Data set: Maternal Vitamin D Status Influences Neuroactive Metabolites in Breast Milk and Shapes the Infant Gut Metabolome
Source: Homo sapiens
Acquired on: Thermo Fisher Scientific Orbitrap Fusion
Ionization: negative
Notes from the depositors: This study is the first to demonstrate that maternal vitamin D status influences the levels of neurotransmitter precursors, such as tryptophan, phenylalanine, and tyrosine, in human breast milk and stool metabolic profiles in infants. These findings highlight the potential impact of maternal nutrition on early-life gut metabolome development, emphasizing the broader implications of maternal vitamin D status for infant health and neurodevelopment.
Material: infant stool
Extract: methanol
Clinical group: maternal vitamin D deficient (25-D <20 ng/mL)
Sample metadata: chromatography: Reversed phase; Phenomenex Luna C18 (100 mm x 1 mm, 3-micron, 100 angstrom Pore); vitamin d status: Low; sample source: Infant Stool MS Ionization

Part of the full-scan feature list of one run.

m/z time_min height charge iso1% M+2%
115.9206 29.42 1.6e5 - - -
617.4817 29.42 1.4e5 1 45 7
144.9234 29.43 1.4e5 - - -
116.9284 29.48 1.6e5 - - -
116.9284 29.51 1.5e5 - - -
115.9206 29.51 1.3e5 - - -
144.9234 29.55 1.4e5 - - -
144.9234 29.63 1.4e5 - - -
115.9206 29.64 1.3e5 - - -
381.1735 29.65 3.5e5 1 18 2
116.9284 29.65 1.3e5 - - -
134.8946 29.68 1.4e5 - - -
212.9792 29.80 3.8e5 - - -
116.9284 29.87 1.6e5 - - -
115.9206 29.88 1.4e5 - - -
115.9206 29.92 1.4e5 - - -
115.9206 30.02 1.4e5 - - -
144.9234 30.04 1.5e5 - - -
116.9284 30.05 1.6e5 - - -
362.9692 30.12 1.6e7 1 7 -
144.9234 30.12 1.6e5 - - -
116.9284 30.12 1.6e5 - - -
115.9206 30.32 1.6e5 - - -
116.9284 30.32 1.5e5 - - -
144.9234 30.34 1.5e5 - - -
115.9206 30.38 1.3e5 - - -
115.9206 30.39 1.4e5 - - -
115.9206 30.49 1.7e5 - - -
318.9794 30.49 9.3e6 1 6 -
116.9284 30.49 1.7e5 - - -
115.9206 30.52 1.5e5 - - -
144.9234 30.56 1.5e5 - - -
115.9206 30.61 1.3e5 - - -
115.9206 30.70 1.4e5 - - -
115.9207 30.72 1.4e5 - - -
116.9284 30.79 1.6e5 - - -
144.9234 30.79 1.3e5 - - -
115.9206 30.85 1.5e5 - - -
116.9284 30.89 1.5e5 - - -
144.9234 30.94 1.4e5 - - -
115.9206 31.05 1.4e5 - - -
116.9284 31.11 1.5e5 - - -
116.9284 31.17 1.5e5 - - -
115.9206 31.17 1.4e5 - - -
144.9234 31.20 1.3e5 - - -
116.9284 31.22 1.4e5 - - -
116.9284 31.25 1.5e5 - - -
115.9206 31.35 1.5e5 - - -
144.9234 31.39 1.4e5 - - -
116.9284 31.41 1.6e5 - - -
144.9234 31.49 1.4e5 - - -
116.9284 31.50 1.6e5 - - -
115.9206 31.50 1.5e5 - - -
115.9206 31.58 1.5e5 - - -
116.9284 31.59 1.3e5 - - -
116.9284 31.71 1.6e5 - - -
115.9206 31.72 1.6e5 - - -
144.9234 31.74 1.5e5 - - -
115.9206 31.82 1.5e5 - - -
144.9234 31.83 1.3e5 - - -
116.9284 31.84 1.4e5 - - -
116.9284 31.91 1.7e5 - - -
115.9206 31.91 1.6e5 - - -
100.9335 31.91 1.3e5 - - -
115.9206 31.96 1.6e5 - - -
115.9206 32.05 1.4e5 - - -
144.9234 32.05 1.7e5 - - -
116.9284 32.10 1.5e5 - - -
383.1891 32.15 5.0e5 1 18 3
116.9284 32.15 1.5e5 - - -
115.9206 32.15 1.5e5 - - -
134.8946 32.16 1.4e5 - - -
144.9234 32.17 1.4e5 - - -
115.9206 32.22 1.5e5 - - -
134.8946 32.25 1.5e5 - - -
116.9284 32.25 1.6e5 - - -
115.9206 32.29 1.4e5 - - -
116.9284 32.30 1.6e5 - - -
115.9206 32.40 1.7e5 - - -
212.9792 32.41 3.6e5 - - -
144.9235 32.41 1.3e5 - - -
144.9234 32.47 1.8e5 - - -
115.9206 32.47 1.6e5 - - -
212.9792 32.47 4.2e5 1 5 -
116.9284 32.47 1.8e5 - - -
100.9335 32.47 1.5e5 - - -
116.9284 32.50 1.7e5 - - -
115.9206 32.50 1.5e5 - - -
144.9234 32.55 1.6e5 - - -
100.9335 32.55 1.4e5 - - -
115.9206 32.58 1.9e5 - - -
116.9284 32.63 1.7e5 - - -
100.9335 32.63 1.4e5 - - -
144.9234 32.70 1.5e5 - - -
116.9284 32.73 1.6e5 - - -
100.9335 32.77 1.3e5 - - -
100.9335 32.90 1.4e5 - - -
115.9206 32.91 1.6e5 - - -
168.9894 32.92 2.5e5 - - -
144.9234 32.92 1.7e5 - - -
116.9284 32.92 1.4e5 - - -
116.9285 32.99 1.5e5 - - -
212.9792 33.06 3.2e5 1 4 -
144.9234 33.06 1.4e5 - - -
116.9284 33.07 1.6e5 - - -
168.9894 33.08 3.0e5 - - -
212.9792 33.14 3.2e5 - - -
144.9234 33.14 1.5e5 - - -
212.9792 33.34 2.9e5 1 6 -
168.9894 33.34 2.1e5 - - -
168.9894 33.60 1.5e5 - - -
212.9792 33.61 2.4e5 - - -
212.9792 33.70 2.3e5 - - -
168.9894 33.81 1.8e5 1 4 -
212.9792 33.82 2.4e5 - - -
212.9792 33.84 1.5e5 - - -
212.9792 33.92 1.4e5 - - -
212.9792 34.01 1.8e5 - - -
212.9792 34.16 2.4e5 1 4 -
168.9894 34.16 1.5e5 - - -
168.9894 34.45 1.7e5 - - -
212.9792 34.62 2.2e5 1 4 -
168.9894 34.62 1.6e5 - - -
212.9792 34.69 2.1e5 - - -
168.9894 34.90 1.5e5 - - -
168.9894 35.12 2.6e5 - - -
174.9561 35.16 3.8e5 - - -
116.9284 35.25 3.6e5 - - -
462.9633 35.26 1.4e5 - - -
116.9285 35.31 3.6e5 - - -
174.9561 35.32 2.0e5 - - -
116.9284 35.33 3.7e5 - - -
362.9693 35.36 1.7e7 1 7 -
158.0822 35.36 1.3e5 - - -
116.9285 35.37 3.5e5 - - -
158.0823 35.43 1.3e5 - - -
362.9564 35.43 1.3e5 1 9 -
318.9795 35.45 8.5e6 1 6 -
116.9285 35.46 3.2e5 - - -
190.9284 35.55 1.7e5 - - -
116.9284 35.58 3.2e5 - - -
158.0823 35.61 1.5e5 - - -
145.9307 35.62 1.3e5 - - -
116.9285 35.65 2.9e5 - - -
158.0823 35.66 1.5e5 - - -
145.9307 35.70 1.7e5 - - -
207.9312 35.92 1.5e5 - - -
116.9284 35.95 2.9e5 - - -
207.9311 35.97 1.6e5 - - -
190.9284 35.99 2.8e5 - - -
207.9312 36.11 1.9e5 - - -
307.8558 36.15 2.5e5 - - -
207.9312 36.15 1.9e5 - - -
146.9386 36.15 1.6e5 - - -
207.9312 36.22 2.0e5 - - -
207.9312 36.27 2.1e5 - - -
168.9894 36.31 7.7e5 - - -
233.9308 36.42 1.4e5 - - -
207.9312 36.45 2.2e5 1 3 8
235.9261 36.48 2.1e6 - - -
352.8532 36.48 3.5e5 - - -
145.9307 36.53 3.0e5 - - -
207.9312 36.76 2.1e5 - - -
168.9894 36.88 8.6e5 - - -
207.9312 36.95 1.9e5 - - -
158.0823 37.12 2.2e5 - - -
207.9311 37.22 1.5e5 - - -
207.8367 37.23 1.6e5 1 2 -
197.8080 37.28 4.3e5 1 3 47
195.8109 37.28 3.0e5 1 3 -
225.8973 37.28 2.6e5 1 4 32
205.8397 37.28 2.1e5 1 2 96
215.8685 37.28 1.3e5 - - -
158.0823 37.29 2.1e5 - - -
145.9307 37.42 1.9e5 - - -
207.9311 37.46 1.5e5 - - -
252.9163 37.56 1.7e5 1 3 2
241.8990 37.56 2.2e5 1 2 38
116.9284 37.61 1.6e5 - - -
207.9312 37.67 1.3e5 - - -
207.9311 37.79 1.4e5 - - -
190.9284 37.81 1.6e5 - - -
145.9307 37.84 1.6e5 - - -
116.9284 37.93 1.4e5 - - -
145.9307 37.95 1.5e5 - - -
116.9284 38.00 1.4e5 - - -
145.9307 38.02 1.5e5 - - -
116.9284 38.12 1.3e5 - - -
116.9284 38.18 1.3e5 - - -
145.9307 38.22 1.4e5 - - -
135.9709 38.24 1.7e5 1 3 -
158.0823 38.30 2.0e5 - - -
145.9307 38.39 1.4e5 - - -
158.0823 38.42 2.0e5 - - -
116.9284 38.45 1.3e5 - - -
158.0823 38.54 2.1e5 - - -
190.9284 38.67 1.5e5 - - -
158.0823 38.74 1.9e5 - - -
158.0823 38.83 2.0e5 - - -
158.0823 39.08 1.8e5 - - -
